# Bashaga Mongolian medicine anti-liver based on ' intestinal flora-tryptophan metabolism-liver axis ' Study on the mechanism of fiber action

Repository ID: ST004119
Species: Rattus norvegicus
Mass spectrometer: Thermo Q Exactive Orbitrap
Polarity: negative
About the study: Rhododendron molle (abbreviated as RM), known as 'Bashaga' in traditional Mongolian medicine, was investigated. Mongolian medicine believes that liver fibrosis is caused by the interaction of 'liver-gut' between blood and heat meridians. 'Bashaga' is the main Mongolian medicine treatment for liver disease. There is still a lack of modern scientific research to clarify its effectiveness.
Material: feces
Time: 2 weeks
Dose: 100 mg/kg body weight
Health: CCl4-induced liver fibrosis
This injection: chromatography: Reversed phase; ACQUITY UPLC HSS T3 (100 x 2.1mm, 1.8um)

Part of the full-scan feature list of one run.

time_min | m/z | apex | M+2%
7.08 | 249.1491 | 5.2e5 | -
7.08 | 473.3633 | 3.8e5 | -
7.08 | 224.8262 | 2.8e5 | -
7.08 | 614.3302 | 2.3e5 | -
7.08 | 193.9098 | 2.3e5 | -
7.08 | 163.9276 | 2.1e5 | -
7.08 | 209.9482 | 2.1e5 | -
7.08 | 201.8012 | 2.0e5 | -
7.08 | 316.2571 | 2.0e5 | -
7.08 | 336.8583 | 1.8e5 | -
7.08 | 549.3440 | 1.6e5 | -
7.08 | 193.8147 | 1.4e5 | -
7.08 | 237.2218 | 1.3e5 | -
7.08 | 411.2150 | 1.1e5 | -
7.08 | 219.8447 | 1.1e5 | -
7.08 | 136.9085 | 9.2e4 | -
7.08 | 180.8986 | 9.2e4 | -
7.08 | 502.3251 | 9.0e4 | -
7.08 | 489.3586 | 8.5e4 | -
7.08 | 181.0707 | 8.5e4 | -
7.08 | 226.8233 | 8.2e4 | -
7.08 | 723.3793 | 7.1e4 | -
7.08 | 188.9322 | 6.5e4 | -
7.08 | 337.2382 | 6.5e4 | -
7.08 | 328.0519 | 6.0e4 | -
7.08 | 733.4279 | 5.0e4 | -
7.08 | 192.9279 | 4.9e4 | -
7.08 | 481.3528 | 4.2e4 | -
7.08 | 147.9378 | 3.8e4 | -
7.08 | 155.8644 | 3.5e4 | -
7.08 | 201.9053 | 3.5e4 | -
7.08 | 246.8946 | 3.5e4 | -
7.08 | 211.9205 | 3.2e4 | -
7.12 | 565.3340 | 1.8e5 | -
7.12 | 333.2068 | 1.2e5 | -
7.12 | 393.2644 | 1.1e5 | -
7.12 | 144.9222 | 9.9e4 | -
7.12 | 415.2701 | 9.1e4 | -
7.12 | 136.8904 | 6.4e4 | -
7.12 | 100.9322 | 6.1e4 | -
